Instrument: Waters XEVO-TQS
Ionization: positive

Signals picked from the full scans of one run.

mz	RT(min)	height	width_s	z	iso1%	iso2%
115.754	6.25	2.7e6	9	-	-	-
178.642	6.25	2.5e6	15	-	-	-
167.307	6.27	4.7e6	30	-	-	-
178.578	6.27	3.5e6	28	-	-	-
129.779	6.27	3.2e6	10	-	-	-
130.292	6.27	2.8e6	8	-	-	-
142.587	6.27	2.5e6	6	-	-	-
144.381	6.27	2.4e6	10	-	-	-
129.459	6.28	4.7e6	27	-	-	-
126.193	6.28	3.3e6	7	-	-	-
182.292	6.28	3.2e6	6	-	-	-
140.858	6.28	2.9e6	17	-	-	-
179.154	6.28	2.9e6	23	-	-	-
84.885	6.28	2.9e6	15	-	-	-
176.977	6.28	2.7e6	14	-	-	-
129.587	6.28	2.6e6	8	-	-	-
125.873	6.28	2.6e6	8	-	-	-
187.863	6.28	2.5e6	9	-	-	-
143.292	6.30	4.8e6	30	-	-	-
144.445	6.30	4.1e6	32	-	-	-
142.011	6.30	2.8e6	20	-	-	-
198.173	6.30	2.7e6	15	-	-	-
199.518	6.30	2.6e6	9	-	-	-
97.566	6.30	2.5e6	19	-	-	-
118.444	6.32	4.1e6	41	-	-	-
142.075	6.32	3.2e6	13	-	-	-
126.065	6.32	3.1e6	13	-	-	-
144.188	6.32	3.0e6	8	-	-	-
129.971	6.32	2.6e6	9	-	-	-
144.252	6.32	2.5e6	6	-	-	-
129.907	6.32	2.4e6	12	-	-	-
128.562	6.33	4.7e6	29	-	-	-
56.321	6.33	3.2e6	28	-	-	-
120.749	6.33	3.2e6	11	-	-	-
141.050	6.33	3.2e6	31	-	-	-
142.203	6.33	3.1e6	9	-	-	-
158.405	6.33	2.7e6	12	-	-	-
188.119	6.33	2.7e6	13	-	-	-
182.932	6.33	2.6e6	16	-	-	-
125.937	6.33	2.6e6	8	-	-	-
218.985	6.33	2.4e6	10	-	-	-
198.814	6.35	4.0e6	36	-	-	-
198.622	6.35	3.7e6	10	-	-	-
279.434	6.35	3.6e6	20	-	-	-
199.326	6.35	3.2e6	9	-	-	-
198.237	6.35	3.0e6	20	-	-	-
183.124	6.35	2.9e6	17	-	-	-
161.351	6.35	2.8e6	6	-	-	-
142.267	6.35	2.0e6	11	-	-	-
199.198	6.37	4.4e6	81	-	-	-
73.741	6.37	3.0e6	5	-	-	-
98.270	6.37	2.8e6	8	-	-	-
183.060	6.37	2.7e6	14	-	-	-
182.804	6.37	2.6e6	9	-	-	-
161.031	6.37	2.5e6	13	-	-	-
160.903	6.37	2.5e6	13	-	-	-
74.126	6.37	2.4e6	10	-	-	-
184.469	6.38	4.8e6	9	-	-	-
56.129	6.38	4.5e6	150	-	-	-
181.780	6.38	3.8e6	5	-	-	-
120.813	6.38	3.7e6	7	-	-	-
199.774	6.38	3.1e6	7	-	-	-
144.381	6.38	3.1e6	8	-	-	-
141.883	6.38	2.9e6	25	-	-	-
144.060	6.38	2.6e6	12	-	-	-
156.420	6.40	4.1e6	55	-	-	-
199.710	6.40	3.2e6	15	-	-	-
97.694	6.40	3.1e6	8	-	-	-
141.947	6.40	3.0e6	4	-	-	-
73.677	6.40	2.7e6	19	-	-	-
167.115	6.42	5.4e6	40	-	-	-
166.666	6.42	3.4e6	24	-	-	-
177.553	6.42	2.2e6	6	-	-	-
199.262	6.43	3.9e6	65	-	-	-
123.631	6.43	3.4e6	16	-	-	-
98.719	6.43	3.2e6	6	-	-	-
121.198	6.43	3.1e6	10	-	-	-
182.740	6.43	2.9e6	7	-	-	-
120.941	6.43	2.8e6	10	-	-	-
140.986	6.43	2.6e6	15	-	-	-
147.070	6.43	2.3e6	7	-	-	-
188.055	6.43	2.2e6	6	-	-	-
99.231	6.45	4.4e6	32	-	-	-
198.301	6.45	3.2e6	6	-	-	-
160.775	6.45	3.1e6	11	-	-	-
328.099	6.45	2.4e6	6	-	-	-
170.957	6.45	2.1e6	7	-	-	-
415.115	6.47	5.4e6	4	-	-	-
328.291	6.47	2.8e6	4	-	-	-
187.991	6.47	2.8e6	12	-	-	-
328.163	6.47	2.7e6	4	-	-	-
182.036	6.47	2.5e6	13	-	-	-
126.001	6.47	2.3e6	10	-	-	-
415.371	6.48	5.3e6	4	-	-	-
415.051	6.48	5.0e6	5	-	-	-
414.987	6.48	4.8e6	9	-	-	-
414.859	6.48	4.4e6	4	-	-	-
142.844	6.48	4.3e6	57	-	-	-
414.923	6.48	3.9e6	5	-	-	-
194.971	6.48	2.7e6	10	-	-	-
141.243	6.48	2.6e6	7	-	-	-
111.719	6.48	2.4e6	6	-	-	-
112.040	6.48	2.3e6	7	-	-	-
121.902	6.50	5.1e6	176	-	-	-
122.222	6.50	4.7e6	220	-	-	-
124.272	6.50	3.5e6	13	-	-	-
195.099	6.50	3.4e6	12	-	-	-
129.843	6.50	3.2e6	7	-	-	-
182.100	6.50	3.0e6	13	-	-	-
143.356	6.50	2.9e6	25	-	-	-
122.350	6.50	2.5e6	11	-	-	-
123.567	6.50	2.5e6	10	-	-	-
161.159	6.52	3.7e6	21	-	-	-
98.206	6.52	3.1e6	23	-	-	-
166.602	6.52	3.0e6	13	-	-	-
128.498	6.52	3.0e6	15	-	-	-
279.434	6.52	2.7e6	7	-	-	-
187.927	6.52	2.6e6	10	-	-	-
158.597	6.53	3.9e6	36	-	-	-
112.104	6.53	3.7e6	7	-	-	-
141.114	6.53	3.7e6	38	-	-	-
144.188	6.53	2.7e6	9	-	-	-
55.616	6.55	3.8e6	9	-	-	-
160.967	6.55	3.3e6	9	-	-	-
219.241	6.55	3.2e6	5	-	-	-
181.908	6.55	3.1e6	33	-	-	-
199.646	6.55	3.0e6	14	-	-	-
74.254	6.55	2.8e6	5	-	-	-
326.946	6.55	2.6e6	9	-	-	-
141.947	6.55	2.4e6	8	-	-	-
98.270	6.57	3.7e6	7	-	-	-
122.286	6.57	3.6e6	44	-	-	-
149.120	6.57	3.3e6	10	-	-	-
73.741	6.57	3.0e6	13	-	-	-
115.754	6.57	2.8e6	11	-	-	-
516.148	6.58	5.4e6	7	-	-	-
516.404	6.58	4.3e6	5	-	-	-
516.469	6.58	4.2e6	7	-	-	-
143.292	6.58	4.2e6	9	-	-	-
120.685	6.58	3.7e6	6	-	-	-
100.064	6.58	3.7e6	9	-	-	-
515.892	6.58	3.7e6	4	-	-	-
199.774	6.58	3.4e6	11	-	-	-
124.592	6.58	3.3e6	6	-	-	-
183.252	6.58	3.2e6	10	-	-	-
143.996	6.58	2.5e6	8	-	-	-
516.276	6.60	4.5e6	6	-	-	-
97.822	6.60	3.5e6	9	-	-	-
238.964	6.60	2.8e6	7	-	-	-
284.749	6.62	5.6e6	12	-	-	-
226.542	6.62	4.4e6	9	-	-	-
157.317	6.62	4.3e6	94	-	-	-
120.877	6.62	4.1e6	36	-	-	-
184.469	6.62	3.0e6	12	-	-	-
177.041	6.62	3.0e6	15	-	-	-
182.164	6.62	2.9e6	9	-	-	-
142.203	6.62	2.9e6	11	-	-	-
145.341	6.62	2.8e6	11	-	-	-
166.346	6.62	2.3e6	6	-	-	-
86.678	6.63	4.7e6	16	-	-	-
249.210	6.63	4.5e6	22	-	-	-
284.685	6.63	4.1e6	6	-	-	-
209.252	6.63	3.8e6	12	-	-	-
182.036	6.63	3.2e6	5	-	-	-
160.839	6.63	3.1e6	12	-	-	-
183.188	6.63	2.4e6	10	-	-	-
228.591	6.65	3.9e6	10	-	-	-
158.533	6.65	3.2e6	21	-	-	-
142.651	6.65	3.1e6	50	-	-	-
100.256	6.65	3.0e6	10	-	-	-
86.806	6.67	5.5e6	21	-	-	-
249.146	6.67	4.7e6	17	-	-	-
285.517	6.67	4.6e6	14	-	-	-
249.018	6.67	4.4e6	16	-	-	-
249.338	6.67	3.9e6	13	-	-	-
248.826	6.67	3.9e6	10	-	-	-
99.871	6.67	2.9e6	20	-	-	-
157.509	6.67	2.7e6	9	-	-	-
140.666	6.67	2.6e6	7	-	-	-
100.192	6.67	2.6e6	14	-	-	-
285.261	6.68	5.5e6	16	-	-	-
249.082	6.68	5.0e6	19	-	-	-
144.445	6.68	4.4e6	8	-	-	-
86.550	6.68	3.9e6	10	-	-	-
178.898	6.68	3.6e6	24	-	-	-
99.999	6.68	3.6e6	13	-	-	-
209.124	6.68	3.5e6	9	-	-	-
249.402	6.68	3.4e6	12	-	-	-
198.686	6.68	3.4e6	6	-	-	-
160.711	6.68	3.3e6	14	-	-	-
128.562	6.68	3.3e6	5	-	-	-
285.325	6.70	5.7e6	13	-	-	-
284.877	6.70	5.4e6	18	-	-	-
285.453	6.70	5.4e6	12	-	-	-
284.941	6.70	5.3e6	17	-	-	-
284.813	6.70	5.1e6	18	-	-	-
100.128	6.70	4.5e6	10	-	-	-
99.935	6.70	4.0e6	13	-	-	-
97.886	6.70	4.0e6	35	-	-	-
209.444	6.70	3.6e6	8	-	-	-
